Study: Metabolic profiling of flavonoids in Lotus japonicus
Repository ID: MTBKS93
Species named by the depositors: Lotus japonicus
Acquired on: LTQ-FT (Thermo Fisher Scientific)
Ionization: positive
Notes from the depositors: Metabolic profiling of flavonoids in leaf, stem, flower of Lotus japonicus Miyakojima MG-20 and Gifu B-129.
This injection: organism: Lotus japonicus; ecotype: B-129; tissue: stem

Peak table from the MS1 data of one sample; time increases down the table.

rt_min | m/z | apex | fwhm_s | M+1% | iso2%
29.64 | 903.2875 | 1.4e5 | 8 | 42 | 12
29.70 | 1083.2410 | 2.0e5 | 5 | - | -
29.71 | 609.2681 | 1.6e5 | 3 | - | -
29.73 | 1082.7732 | 1.7e5 | 10 | 100 | -
29.73 | 928.6645 | 1.4e5 | 11 | - | -
29.73 | 928.0924 | 1.4e5 | 9 | - | -
29.73 | 1082.6068 | 1.3e5 | 10 | 129 | -
29.74 | 1082.7362 | 2.9e5 | 3 | - | -
29.75 | 928.2355 | 1.7e5 | 10 | - | -
29.75 | 928.8083 | 1.3e5 | 8 | - | -
29.76 | 928.3785 | 1.7e5 | 11 | - | -
29.76 | 1083.2739 | 1.7e5 | 9 | - | -
29.77 | 1082.9387 | 5.1e5 | 4 | - | -
29.78 | 421.1816 | 1.3e5 | 10 | 16 | -
29.79 | 1299.3242 | 1.6e5 | 6 | - | -
29.80 | 1139.6504 | 1.2e5 | 163 | 71 | -
29.80 | 928.5212 | 2.4e5 | 9 | - | -
29.82 | 1123.6423 | 5.6e5 | 3 | - | -
29.82 | 1298.9236 | 1.2e5 | 9 | - | -
29.84 | 928.4956 | 2.3e5 | 4 | - | -
30.09 | 235.1808 | 1.6e5 | 3 | - | -
30.10 | 1123.6288 | 5.8e5 | 5 | - | -
30.13 | 609.2643 | 1.7e5 | 4 | - | -
30.23 | 609.2723 | 1.6e5 | 4 | - | -
30.31 | 376.0382 | 1.3e5 | 12 | - | -
30.37 | 271.1840 | 1.4e5 | 6 | - | -
30.38 | 1125.6185 | 1.3e5 | 5 | - | -
30.57 | 609.2671 | 1.7e5 | 5 | - | -
30.62 | 235.1809 | 1.7e5 | 5 | - | -
30.65 | 224.1855 | 1.6e5 | 4 | - | -
30.67 | 862.2394 | 2.2e5 | 9 | 41 | 11
30.68 | 1123.6392 | 5.1e5 | 8 | - | -
30.85 | 610.2849 | 1.4e5 | 3 | - | -
30.85 | 433.1024 | 1.3e5 | 3 | - | -
30.90 | 610.2676 | 1.5e5 | 6 | - | -
31.04 | 1125.6504 | 1.6e5 | 3 | - | -
31.04 | 433.1121 | 1.5e5 | 17 | - | -
31.05 | 727.2076 | 6.1e5 | 9 | 35 | 8
31.06 | 609.2648 | 1.9e5 | 4 | 39 | -
31.13 | 843.2547 | 1.4e5 | 9 | 46 | 13
31.25 | 609.2705 | 1.6e5 | 3 | - | -
31.29 | 1123.6112 | 6.5e5 | 6 | - | -
31.47 | 611.1604 | 2.3e5 | 9 | 26 | 5
31.52 | 843.2547 | 1.6e5 | 11 | 45 | 13
31.53 | 1123.6311 | 3.8e5 | 5 | - | -
31.64 | 609.2709 | 1.6e5 | 3 | - | -
31.70 | 1123.6342 | 3.2e5 | 4 | - | -
31.75 | 727.2076 | 1.7e5 | 8 | 32 | 6
31.76 | 1123.6308 | 3.7e5 | 3 | - | -
31.85 | 611.1604 | 7.6e5 | 10 | 28 | 5
31.95 | 1123.6321 | 4.0e5 | 2 | - | -
31.96 | 714.2601 | 1.3e5 | 9 | 33 | 9
32.00 | 609.2679 | 1.4e5 | 3 | - | -
32.23 | 271.1914 | 1.8e5 | 4 | - | -
32.36 | 609.2693 | 1.6e5 | 6 | - | -
32.65 | 1123.6032 | 5.6e5 | 6 | - | -
32.65 | 609.2687 | 2.0e5 | 3 | 46 | -
32.80 | 1123.6478 | 6.4e5 | 3 | - | -
32.83 | 609.2646 | 1.5e5 | 3 | - | -
32.98 | 609.2698 | 1.8e5 | 3 | - | -
33.03 | 1123.6302 | 5.8e5 | 3 | - | -
33.07 | 681.2763 | 1.7e5 | 9 | 42 | 7
33.11 | 378.0348 | 1.9e5 | 3 | - | -
33.12 | 609.2701 | 1.8e5 | 4 | - | -
33.13 | 595.1655 | 5.9e5 | 10 | 32 | 5
33.18 | 697.1608 | 1.1e5 | 9 | 36 | -
33.23 | 609.2718 | 2.0e5 | 4 | - | -
33.28 | 1123.6369 | 4.1e5 | 3 | - | -
33.45 | 271.1896 | 1.8e5 | 3 | - | -
33.52 | 1123.6403 | 2.9e5 | 5 | - | -
33.59 | 1123.6181 | 3.5e5 | 4 | - | -
33.88 | 1123.6449 | 5.2e5 | 3 | - | -
33.91 | 271.1886 | 2.0e5 | 3 | - | -
33.91 | 297.5825 | 2.4e5 | 8 | 25 | -
33.93 | 1211.3057 | 3.7e5 | 12 | 63 | 22
33.93 | 617.1475 | 1.4e5 | 18 | 35 | -
33.94 | 1123.6390 | 4.3e5 | 6 | - | -
33.94 | 595.1655 | 3.0e6 | 10 | 29 | 4
33.98 | 1124.6111 | 2.7e5 | 3 | - | -
34.16 | 235.1791 | 1.6e5 | 3 | - | -
34.19 | 1123.6349 | 4.9e5 | 4 | - | -
34.19 | 609.2696 | 1.7e5 | 3 | - | -
34.28 | 609.2723 | 2.2e5 | 3 | - | -
34.29 | 625.1761 | 2.3e5 | 9 | 34 | -
34.33 | 235.1783 | 1.3e5 | 3 | - | -
34.35 | 595.1656 | 8.5e5 | 11 | 28 | 4
34.37 | 635.2334 | 3.7e5 | 10 | 34 | 5
34.38 | 670.2704 | 6.3e5 | 8 | 33 | 6
34.39 | 1123.6296 | 5.9e5 | 3 | - | -
34.41 | 675.2258 | 1.1e5 | 10 | 36 | -
34.64 | 499.2090 | 1.4e5 | 4 | 11 | -
34.65 | 494.2594 | 2.4e5 | 9 | - | -
34.66 | 499.2142 | 1.2e5 | 7 | - | -
34.72 | 1123.6391 | 5.9e5 | 3 | - | -
34.72 | 609.2562 | 1.5e5 | 5 | - | -
34.73 | 565.1550 | 4.1e5 | 10 | - | -
34.76 | 566.1583 | 1.2e5 | 10 | - | -
34.94 | 1123.6452 | 4.6e5 | 4 | - | -
34.94 | 774.2812 | 1.4e5 | 9 | 43 | 10
35.04 | 611.1605 | 1.5e5 | 14 | 30 | -
35.11 | 609.2654 | 1.2e5 | 3 | - | -
35.21 | 830.2709 | 1.7e5 | 11 | 41 | -
35.24 | 1123.6428 | 5.1e5 | 4 | - | -
35.25 | 609.2679 | 1.4e5 | 3 | - | -
35.33 | 800.2602 | 1.9e5 | 11 | 40 | 10
35.58 | 235.1783 | 2.2e5 | 3 | - | -
35.65 | 681.1659 | 2.9e5 | 10 | 33 | 7
35.67 | 235.1787 | 1.6e5 | 5 | - | -
35.72 | 1123.6382 | 6.3e5 | 7 | - | -
35.73 | 1119.7252 | 1.7e5 | 174 | - | -
35.74 | 482.2595 | 1.1e5 | 9 | 26 | -
35.80 | 1123.7235 | 3.5e5 | 3 | - | -
35.80 | 1124.7482 | 2.5e5 | 3 | - | -
35.80 | 374.1445 | 1.9e5 | 10 | - | -
35.81 | 609.2711 | 1.9e5 | 5 | - | -
35.83 | 375.1492 | 1.1e5 | 3 | - | -
35.89 | 271.1898 | 1.3e5 | 3 | - | -
35.94 | 609.2657 | 1.1e5 | 3 | - | -
35.95 | 235.1815 | 1.7e5 | 4 | - | -
35.99 | 1123.6309 | 4.5e5 | 4 | - | -
35.99 | 609.2667 | 1.6e5 | 3 | - | -
35.99 | 827.2600 | 1.8e5 | 11 | - | -
36.08 | 609.2618 | 1.6e5 | 6 | - | -
36.08 | 271.1854 | 1.5e5 | 5 | - | -
36.10 | 1123.6320 | 6.7e5 | 4 | - | -
36.10 | 711.1764 | 1.5e5 | 11 | 37 | 9
36.17 | 1123.6310 | 5.4e5 | 8 | - | -
36.20 | 760.2655 | 3.9e5 | 10 | 37 | -
36.31 | 1123.6342 | 3.7e5 | 3 | - | -
36.33 | 1123.7331 | 5.5e5 | 3 | - | -
36.35 | 609.2716 | 1.5e5 | 5 | 50 | -
36.36 | 1123.6351 | 3.9e5 | 2 | - | -
36.46 | 1123.6302 | 7.0e5 | 3 | - | -
36.46 | 1124.7348 | 4.1e5 | 4 | - | -
36.57 | 207.1591 | 1.1e5 | 4 | - | -
36.60 | 1123.6357 | 5.4e5 | 4 | - | -
36.66 | 1123.6468 | 4.9e5 | 4 | - | -
36.73 | 289.5833 | 2.5e5 | 13 | 49 | -
36.73 | 433.1129 | 2.0e5 | 14 | 21 | -
36.74 | 1124.7318 | 1.2e5 | 4 | - | -
36.74 | 725.2287 | 3.1e5 | 11 | 36 | 9
36.74 | 1180.3196 | 1.5e5 | 17 | 37 | -
36.76 | 579.1705 | 5.5e6 | 14 | 29 | 4
36.76 | 289.5855 | 5.9e5 | 13 | 2 | -
36.77 | 1123.6458 | 4.5e5 | 3 | - | -
36.77 | 224.1833 | 1.7e5 | 4 | - | -
36.77 | 1157.3346 | 1.3e5 | 12 | - | -
36.80 | 1124.6249 | 4.1e5 | 4 | - | -
36.82 | 1179.3164 | 2.5e5 | 18 | - | -
36.83 | 1123.6468 | 6.6e5 | 3 | - | -
36.84 | 271.1883 | 2.5e5 | 3 | - | -
36.89 | 433.1059 | 1.5e5 | 3 | - | -
36.91 | 786.2813 | 1.5e5 | 10 | 45 | 11
36.92 | 1123.6319 | 4.7e5 | 4 | - | -
37.02 | 756.2706 | 1.5e5 | 10 | 41 | 10
37.03 | 1123.6306 | 5.9e5 | 5 | - | -
37.03 | 609.1818 | 3.2e5 | 8 | - | -
37.06 | 609.1654 | 3.2e5 | 3 | - | -
37.06 | 610.1840 | 1.4e5 | 4 | - | -
37.17 | 1123.6348 | 5.5e5 | 5 | - | -
37.28 | 609.2527 | 1.9e5 | 5 | - | -
37.29 | 860.2815 | 3.8e5 | 9 | 42 | 11
37.33 | 1123.6414 | 5.9e5 | 2 | - | -
37.46 | 721.2338 | 8.7e5 | 12 | 38 | 9
37.47 | 1123.6330 | 5.4e5 | 3 | - | -
37.47 | 378.0366 | 1.7e5 | 5 | - | -
37.48 | 756.2706 | 2.2e6 | 9 | 38 | 8
37.48 | 761.2260 | 3.5e5 | 10 | 37 | -
37.48 | 1494.5072 | 1.9e5 | 8 | 70 | 31
37.48 | 378.1358 | 1.9e5 | 9 | 37 | -
37.62 | 609.2633 | 1.6e5 | 4 | - | -
37.69 | 1123.6280 | 5.0e5 | 2 | - | -
37.77 | 863.2574 | 1.4e5 | 15 | 37 | 12
37.80 | 841.2758 | 9.7e5 | 14 | 41 | -
37.84 | 1123.6345 | 4.6e5 | 5 | - | -
37.85 | 465.1026 | 1.4e6 | 13 | 24 | 2
37.85 | 232.5514 | 1.3e5 | 11 | 19 | -
37.86 | 951.1799 | 2.3e5 | 14 | 47 | 15
38.06 | 1123.6425 | 5.4e5 | 5 | - | -
38.09 | 271.1863 | 1.3e5 | 3 | - | -
38.11 | 235.1811 | 2.0e5 | 3 | - | -
38.14 | 654.2391 | 1.9e5 | 12 | 33 | 6
38.19 | 1121.5365 | 2.3e5 | 9 | 54 | 22
38.20 | 1123.6412 | 5.1e5 | 3 | - | -
38.20 | 376.0377 | 1.6e5 | 26 | - | -
38.20 | 1120.7272 | 1.4e5 | 3 | - | -
38.34 | 609.2600 | 1.7e5 | 6 | - | -
38.40 | 271.1868 | 1.8e5 | 3 | - | -
38.47 | 484.2387 | 3.4e5 | 11 | 23 | -
38.53 | 609.2656 | 1.2e5 | 3 | - | -
38.61 | 1135.5522 | 6.6e5 | 16 | 62 | 21
38.62 | 609.2694 | 1.2e5 | 5 | - | -
38.67 | 1123.6419 | 3.9e5 | 4 | - | -
38.72 | 1123.6332 | 5.3e5 | 3 | - | -
38.80 | 667.2972 | 9.5e5 | 12 | 35 | 6
38.81 | 1123.6415 | 4.9e5 | 5 | - | -
38.83 | 689.2636 | 1.4e5 | 4 | - | -
38.85 | 689.2791 | 2.3e5 | 10 | 41 | -
38.86 | 235.1803 | 1.9e5 | 3 | - | -
38.91 | 624.2286 | 3.7e5 | 11 | 34 | 5
